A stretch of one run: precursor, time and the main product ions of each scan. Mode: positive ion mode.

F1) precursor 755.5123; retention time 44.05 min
vs, over 50%: [681.539, 737.537]
s, 15 to 50%: [337.272, 339.365, 663.591]
m, 4 to 15%: [183.989, 527.599, 569.286, 601.722, 695.515, 696.588, 711.498, 738.715]
w, up to 4%: [371.236, 417.360, 419.285, 543.740, 555.574, 572.718, 583.644, 667.404, 682.637, 725.043, 736.513]

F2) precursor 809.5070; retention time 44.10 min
vs, over 50%: [750.673, 791.573]
s, 15 to 50%: [184.206, 523.436, 703.786, 705.524, 724.450]
m, 4 to 15%: [381.131, 390.359, 441.523, 458.306, 471.674, 475.525, 493.543, 499.257, 512.326, 563.952, 599.488, 619.702, 624.508, 626.622, 632.083, 651.061, 654.784, 658.606, 749.765, 766.951, 792.247]

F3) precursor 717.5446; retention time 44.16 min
vs, over 50%: [184.010]
s, 15 to 50%: [217.190, 219.114, 482.176, 644.333, 699.458, 700.408]
m, 4 to 15%: [163.128, 179.113, 194.968, 215.266, 341.116, 522.385, 523.750, 576.469]
w, up to 4%: [161.027, 466.234, 481.380, 484.359, 501.511, 506.161, 545.592, 572.782, 588.320, 657.745, 674.912]

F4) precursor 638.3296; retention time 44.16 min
vs, over 50%: [184.071]
s, 15 to 50%: [185.074, 582.238]
m, 4 to 15%: [186.075]
w, up to 4%: [526.176, 581.234]

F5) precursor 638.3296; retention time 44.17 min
vs, over 50%: [582.273]
s, 15 to 50%: [183.999]
m, 4 to 15%: [185.067, 186.130, 581.343]
w, up to 4%: [621.435]

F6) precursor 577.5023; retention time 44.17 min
vs, over 50%: [95.084, 97.100, 109.100, 121.100, 135.115, 577.503]
s, 15 to 50%: [93.069, 96.088, 107.084, 110.103, 111.115, 122.103, 123.115, 136.118, 137.131, 149.130, 237.218, 238.221, 265.249, 266.253]
m, 4 to 15%: [98.103, 124.119, 138.134, 150.134, 151.145, 163.146, 219.208, 220.211]

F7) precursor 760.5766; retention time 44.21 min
vs, over 50%: [183.971, 619.615, 742.577]
m, 4 to 15%: [504.464, 522.461, 575.516, 601.575, 701.599, 702.583, 743.569]
w, up to 4%: [281.145, 282.061, 283.132, 355.051, 496.397, 503.158, 505.229, 547.411, 659.646, 699.352, 700.107]

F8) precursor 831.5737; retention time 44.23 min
vs, over 50%: [282.960]
s, 15 to 50%: [549.521, 571.542]
m, 4 to 15%: [589.449, 772.523, 813.529]
w, up to 4%: [265.060]

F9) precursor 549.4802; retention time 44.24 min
vs, over 50%: [549.480]
s, 15 to 50%: [95.084, 97.100, 109.100, 121.100, 123.115, 135.115]
m, 4 to 15%: [93.069, 99.079, 107.084, 111.115, 125.094, 137.131, 139.110, 149.130, 219.207, 237.218, 239.233, 377.391]
w, up to 4%: [111.079, 125.131, 151.146, 163.146, 165.162, 191.177, 209.186, 221.222, 313.271]

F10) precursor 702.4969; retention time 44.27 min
vs, over 50%: [184.024]
s, 15 to 50%: [484.201]
m, 4 to 15%: [306.162, 503.476, 524.366, 643.528, 684.519, 685.656]
w, up to 4%: [219.169, 220.110, 468.333, 601.591, 629.485]

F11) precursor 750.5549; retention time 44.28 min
vs, over 50%: [184.071]
s, 15 to 50%: [750.553]
w, up to 4%: [185.074]

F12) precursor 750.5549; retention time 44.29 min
vs, over 50%: [496.354]
s, 15 to 50%: [184.013, 478.346]
m, 4 to 15%: [497.097, 691.609, 731.784, 732.617]
w, up to 4%: [567.557]

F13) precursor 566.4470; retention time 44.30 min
vs, over 50%: [104.106]
s, 15 to 50%: [184.070, 566.446]
w, up to 4%: [124.998]

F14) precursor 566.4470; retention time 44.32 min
vs, over 50%: [510.375, 548.417, 549.405]
s, 15 to 50%: [336.239, 408.333, 506.347, 508.353, 530.281, 547.799]
m, 4 to 15%: [184.027, 301.371, 335.173, 346.796, 370.966, 372.001, 391.319, 411.182, 421.387, 429.706, 430.346, 482.359, 489.471, 507.306, 509.239, 521.323, 522.295, 550.507, 558.017]

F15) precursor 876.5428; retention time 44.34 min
vs, over 50%: [817.677, 858.675, 859.647]
s, 15 to 50%: [300.949, 437.373, 556.248, 561.441, 563.256, 564.306, 575.387, 592.239, 615.588, 631.483, 654.492, 693.593, 742.226, 789.542, 818.528, 840.735]
m, 4 to 15%: [387.274, 462.297, 508.286, 594.546, 650.195, 691.467, 731.549, 735.559, 816.726]

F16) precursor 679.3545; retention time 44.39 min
vs, over 50%: [662.581]
s, 15 to 50%: [309.278, 419.355, 469.102, 504.869, 515.148, 617.490, 661.448, 675.281]
m, 4 to 15%: [147.029, 163.107, 184.055, 193.017, 217.180, 245.274, 323.718, 434.153, 448.250, 477.011, 490.436, 507.524, 511.548, 608.067, 616.283, 625.672, 633.806, 647.406, 670.581]

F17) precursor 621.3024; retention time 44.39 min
vs, over 50%: [621.301]
s, 15 to 50%: [271.202, 279.110, 433.148, 509.178]
m, 4 to 15%: [215.140, 223.048, 335.172, 377.086, 453.116]
w, up to 4%: [121.099, 147.115, 159.078, 189.161, 193.038, 213.161, 227.197, 231.074, 239.043, 241.059, 241.192, 243.171, 244.995, 295.106, 297.122, 321.024, 397.054, 565.242]

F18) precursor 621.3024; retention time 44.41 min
vs, over 50%: [433.138, 565.218]
s, 15 to 50%: [271.212, 335.170, 509.226]
m, 4 to 15%: [215.207, 239.041, 241.145, 279.113, 351.414, 377.099, 453.266, 566.270, 603.109]
w, up to 4%: [159.064, 223.058, 244.974, 277.159, 353.285, 389.386, 467.374, 509.830, 557.415, 563.271, 611.999]

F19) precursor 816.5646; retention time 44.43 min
vs, over 50%: [184.070]
s, 15 to 50%: [264.265, 816.553]
m, 4 to 15%: [185.074, 219.171, 220.174, 378.197, 379.201, 461.197, 481.226, 598.366]
w, up to 4%: [221.178, 236.233, 380.202, 415.272, 423.267, 424.269, 463.216, 479.211, 597.365]

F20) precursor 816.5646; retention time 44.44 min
vs, over 50%: [461.266, 463.216]
s, 15 to 50%: [597.352, 798.691]
m, 4 to 15%: [184.036, 264.240, 379.211, 423.319, 424.347, 474.511, 479.330, 481.270, 492.529, 513.331, 561.306, 598.442, 631.667, 654.629, 757.882, 799.623]
w, up to 4%: [378.216, 380.318, 415.307, 416.401, 515.368, 618.448, 692.631, 719.558]

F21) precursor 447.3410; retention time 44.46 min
vs, over 50%: [141.107, 289.022, 307.207]
s, 15 to 50%: [429.272, 431.275]
m, 4 to 15%: [149.007, 167.006, 291.315, 293.163, 321.267, 387.111, 400.829, 405.251, 411.287, 430.199]
w, up to 4%: [139.070, 260.064, 315.211, 324.141, 331.200, 335.287, 346.100, 388.408, 389.298, 391.220, 403.003, 412.480, 419.258]

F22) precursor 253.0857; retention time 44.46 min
vs, over 50%: [168.981]
s, 15 to 50%: [108.925, 116.966, 132.961, 192.999, 195.033, 229.920]
m, 4 to 15%: [95.084, 98.983, 109.099, 123.115, 126.935, 150.953, 150.971, 196.166, 207.209, 211.027, 217.192, 235.125, 235.163, 235.202, 239.916]
w, up to 4%: [107.047, 111.115, 122.870, 193.134, 208.063, 235.236]

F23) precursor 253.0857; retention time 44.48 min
vs, over 50%: [195.011, 211.086, 235.158]
s, 15 to 50%: [59.088, 193.053]
m, 4 to 15%: [151.003, 169.091, 175.049, 177.050, 197.186, 207.123, 217.228]
w, up to 4%: [111.153, 123.124, 135.162, 141.098, 147.129, 167.215, 183.188, 221.259, 225.049, 234.182, 236.024]

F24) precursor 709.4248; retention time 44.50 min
vs, over 50%: [184.070]
s, 15 to 50%: [262.249]
m, 4 to 15%: [146.979, 185.074, 263.252, 264.264, 526.451, 650.463]
w, up to 4%: [127.966, 154.147, 226.086, 253.203, 263.276, 332.084, 352.329, 548.090, 555.505]

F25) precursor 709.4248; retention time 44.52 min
vs, over 50%: [482.423]
s, 15 to 50%: [184.046, 483.387, 691.493]
m, 4 to 15%: [263.228, 283.171, 309.250, 352.291, 453.226, 475.460, 507.419, 520.490, 528.650, 529.596, 530.714, 546.593, 575.311, 621.449, 647.912, 649.796, 650.555, 653.144, 665.666, 692.368, 703.480]
w, up to 4%: [464.546, 619.446, 626.923]

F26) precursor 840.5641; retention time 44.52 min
vs, over 50%: [184.071]
s, 15 to 50%: [207.995, 312.285]
m, 4 to 15%: [93.042, 95.122, 169.172, 179.166, 201.969, 290.339, 304.667, 313.290, 333.827, 343.201, 347.108, 371.238, 381.364, 432.196, 512.708, 539.046, 605.433, 632.082, 658.458, 672.156, 749.440, 812.477, 830.960]

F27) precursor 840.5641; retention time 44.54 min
vs, over 50%: [822.661, 840.561]
s, 15 to 50%: [485.185, 595.607, 621.966, 633.794, 655.731, 766.445, 781.655, 804.867]
m, 4 to 15%: [184.164, 207.892, 312.288, 350.269, 402.181, 463.158, 602.579, 657.700, 658.513, 669.390, 699.695, 738.591, 744.628, 745.476, 755.544, 768.991, 784.538, 797.566]

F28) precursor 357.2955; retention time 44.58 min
vs, over 50%: [115.037, 316.853]
s, 15 to 50%: [227.922, 287.003]
m, 4 to 15%: [177.127, 210.258, 234.263, 253.720, 267.965, 280.322, 296.290, 326.849]

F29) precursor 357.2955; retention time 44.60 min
vs, over 50%: [245.127]
s, 15 to 50%: [113.152, 115.038, 227.140, 339.223]
m, 4 to 15%: [113.860, 132.962, 254.190, 265.219, 269.059, 297.112, 312.087, 313.172, 321.127, 340.132]
w, up to 4%: [151.084, 203.059, 211.146, 243.204, 251.034, 276.262, 285.284, 295.162, 299.130, 301.033, 322.358, 329.327, 340.967]

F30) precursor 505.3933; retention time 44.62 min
vs, over 50%: [487.522, 505.388]
s, 15 to 50%: [488.517]
m, 4 to 15%: [155.079, 167.198, 193.131, 219.062, 268.022, 299.353, 313.305, 317.208, 323.170, 349.107, 351.270, 395.281, 407.233, 411.388, 417.275, 419.383, 432.439, 445.527, 446.359, 447.816, 448.875, 462.430, 470.189, 473.733, 496.686]

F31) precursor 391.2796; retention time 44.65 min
vs, over 50%: [148.973, 279.193]
s, 15 to 50%: [113.131, 166.997, 261.054]
m, 4 to 15%: [251.025, 373.259]
w, up to 4%: [195.032, 295.145, 305.174, 335.263, 349.299, 355.193, 356.178, 363.283]

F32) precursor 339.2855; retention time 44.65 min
vs, over 50%: [339.285]
m, 4 to 15%: [95.084, 97.100, 107.084, 109.100, 111.115, 121.100, 123.115, 135.115, 149.130, 247.238, 265.249]
w, up to 4%: [93.069, 97.064, 111.079, 125.094, 125.131, 137.131, 139.110, 151.146, 153.125, 163.146, 165.162, 167.140, 177.161, 181.156, 191.177, 205.192]

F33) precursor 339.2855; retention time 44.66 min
vs, over 50%: [265.259]
s, 15 to 50%: [109.119, 135.117, 247.209, 321.278, 322.327]
m, 4 to 15%: [81.089, 83.118, 97.124, 107.114, 121.067, 123.098, 137.059, 149.100, 151.119, 153.159, 163.153, 165.160, 167.139, 177.175, 181.190, 205.220, 209.198, 283.269, 303.230]
w, up to 4%: [111.071, 247.854, 304.253]

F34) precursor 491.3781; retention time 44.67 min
vs, over 50%: [473.438, 474.323]
s, 15 to 50%: [155.027, 403.348, 431.212, 446.779]
m, 4 to 15%: [151.197, 207.264, 238.753, 293.267, 295.328, 307.143, 357.233, 361.981, 377.306, 392.359, 409.037, 417.259, 427.668, 433.472, 435.254, 447.477, 448.223, 449.456, 453.169, 456.020, 461.402, 475.421]

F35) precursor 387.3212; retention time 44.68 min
vs, over 50%: [95.084, 109.100]
s, 15 to 50%: [97.100, 105.069, 111.115, 121.063, 123.115, 137.131]
m, 4 to 15%: [125.131, 151.146, 249.254, 267.264]
w, up to 4%: [93.069, 103.053, 119.084, 165.161, 179.177, 193.193, 369.388]

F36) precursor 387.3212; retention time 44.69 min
vs, over 50%: [267.229]
m, 4 to 15%: [97.118, 105.066, 123.090, 137.109, 249.245, 369.288]
w, up to 4%: [95.104, 109.069, 111.115, 151.116]

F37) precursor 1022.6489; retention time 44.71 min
vs, over 50%: [1004.630]
s, 15 to 50%: [518.493, 903.615]
m, 4 to 15%: [536.488, 680.616, 842.681, 860.278, 860.878, 879.737]
w, up to 4%: [262.320, 500.549, 547.246, 617.459, 619.405, 698.629, 706.125, 713.318, 723.133, 904.660, 919.278, 937.408, 961.512, 962.780, 976.049, 1005.762]

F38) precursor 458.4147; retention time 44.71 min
vs, over 50%: [174.147, 325.306]
s, 15 to 50%: [156.136, 458.414]
m, 4 to 15%: [98.095, 440.404]
w, up to 4%: [116.106]

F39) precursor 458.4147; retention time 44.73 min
vs, over 50%: [174.100, 325.254]
m, 4 to 15%: [156.088, 440.439]
w, up to 4%: [326.219, 441.383]

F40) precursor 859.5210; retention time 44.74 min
vs, over 50%: [283.015]
s, 15 to 50%: [184.070, 284.018, 285.019, 577.502]
m, 4 to 15%: [263.251, 313.269, 576.498, 599.487]
w, up to 4%: [262.248, 265.005, 343.261, 575.500, 859.513]

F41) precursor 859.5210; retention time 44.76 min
vs, over 50%: [282.919, 599.608]
s, 15 to 50%: [283.958, 284.997, 577.615]
m, 4 to 15%: [313.307, 517.568, 534.706, 535.673, 575.555, 576.636, 597.574, 598.523, 617.689, 841.550]
w, up to 4%: [504.568, 505.355, 521.386, 623.292, 697.621]

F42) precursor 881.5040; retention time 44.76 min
vs, over 50%: [283.015]
s, 15 to 50%: [621.477]
m, 4 to 15%: [313.269, 599.494]
w, up to 4%: [203.050, 265.005, 286.986, 415.216, 639.487, 881.494]

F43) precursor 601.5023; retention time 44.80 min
vs, over 50%: [95.084, 313.269, 314.273, 315.276, 601.503]
s, 15 to 50%: [91.053, 93.069, 96.088, 105.068, 109.100, 119.084, 120.087, 121.099, 123.115, 133.099, 203.176, 204.179]
m, 4 to 15%: [92.056, 97.100, 107.084, 110.103, 117.068, 122.103, 131.084, 134.102, 135.115, 137.130, 147.115]

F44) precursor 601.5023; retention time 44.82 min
vs, over 50%: [314.228, 315.274]
s, 15 to 50%: [313.314]
m, 4 to 15%: [171.030, 270.229, 312.675, 344.377]
w, up to 4%: [157.137, 173.154, 190.131, 203.203, 205.108, 238.178, 241.287, 272.251, 287.159, 289.231, 321.332, 339.165, 345.344, 369.251, 527.563, 543.103, 545.670, 583.596]

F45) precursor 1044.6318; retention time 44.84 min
vs, over 50%: [882.657]
s, 15 to 50%: [883.640]

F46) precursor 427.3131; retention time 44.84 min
vs, over 50%: [101.058, 111.043, 129.053, 427.314]
m, 4 to 15%: [147.063, 371.181]
w, up to 4%: [95.084, 109.100, 121.100, 128.871, 137.096, 139.983, 149.130, 290.795, 324.323, 371.252]

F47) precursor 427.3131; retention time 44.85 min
vs, over 50%: [269.130]
s, 15 to 50%: [287.147]
m, 4 to 15%: [129.065, 409.281, 410.343]
w, up to 4%: [367.134]

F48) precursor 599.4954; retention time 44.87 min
vs, over 50%: [313.269]
s, 15 to 50%: [91.053, 95.084, 105.068, 109.100, 119.084, 133.099, 203.176, 599.494]
m, 4 to 15%: [93.069, 97.100, 107.084, 117.068, 121.099, 123.115, 131.084, 135.115, 137.130, 145.099, 147.115, 157.099, 161.130, 171.114, 175.145, 239.233, 269.222, 367.279]
w, up to 4%: [97.064]

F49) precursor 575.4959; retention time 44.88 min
vs, over 50%: [95.084, 575.495]
s, 15 to 50%: [97.100, 109.100, 121.100, 123.115, 135.115, 149.130, 237.218, 265.249]
m, 4 to 15%: [93.069, 107.084, 111.079, 111.115, 137.131, 139.110, 151.146, 153.125, 163.146, 177.161, 219.208, 247.239]
w, up to 4%: [91.053, 97.064, 125.131, 165.162, 239.233, 263.234]

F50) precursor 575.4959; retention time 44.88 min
vs, over 50%: [237.160, 265.225]
s, 15 to 50%: [135.044, 219.183, 247.191, 263.194, 319.325, 321.264, 501.521]
m, 4 to 15%: [121.039, 123.159, 137.040, 149.148, 151.129, 163.120, 165.124, 177.124, 238.177, 239.197, 245.262, 266.303, 293.270, 313.242, 339.250, 519.543, 557.444]
w, up to 4%: [153.083, 175.191]

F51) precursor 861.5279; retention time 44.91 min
vs, over 50%: [523.224, 601.622]
s, 15 to 50%: [425.260, 475.306, 599.592, 600.661, 843.599]
m, 4 to 15%: [269.180, 345.219, 473.277, 505.284, 525.278, 535.437, 538.241, 577.372, 685.310, 688.286, 702.558, 800.988, 802.568, 815.609, 825.664, 832.548, 844.745]
w, up to 4%: [426.141, 506.280, 604.099, 770.681]

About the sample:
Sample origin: Homo sapiens
MS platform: LTQ Orbitrap Velos
Treatment: mock infection
Strain: Calu-3
Material: cultured lung cells, lipid extract
Time: 24 h
Extract: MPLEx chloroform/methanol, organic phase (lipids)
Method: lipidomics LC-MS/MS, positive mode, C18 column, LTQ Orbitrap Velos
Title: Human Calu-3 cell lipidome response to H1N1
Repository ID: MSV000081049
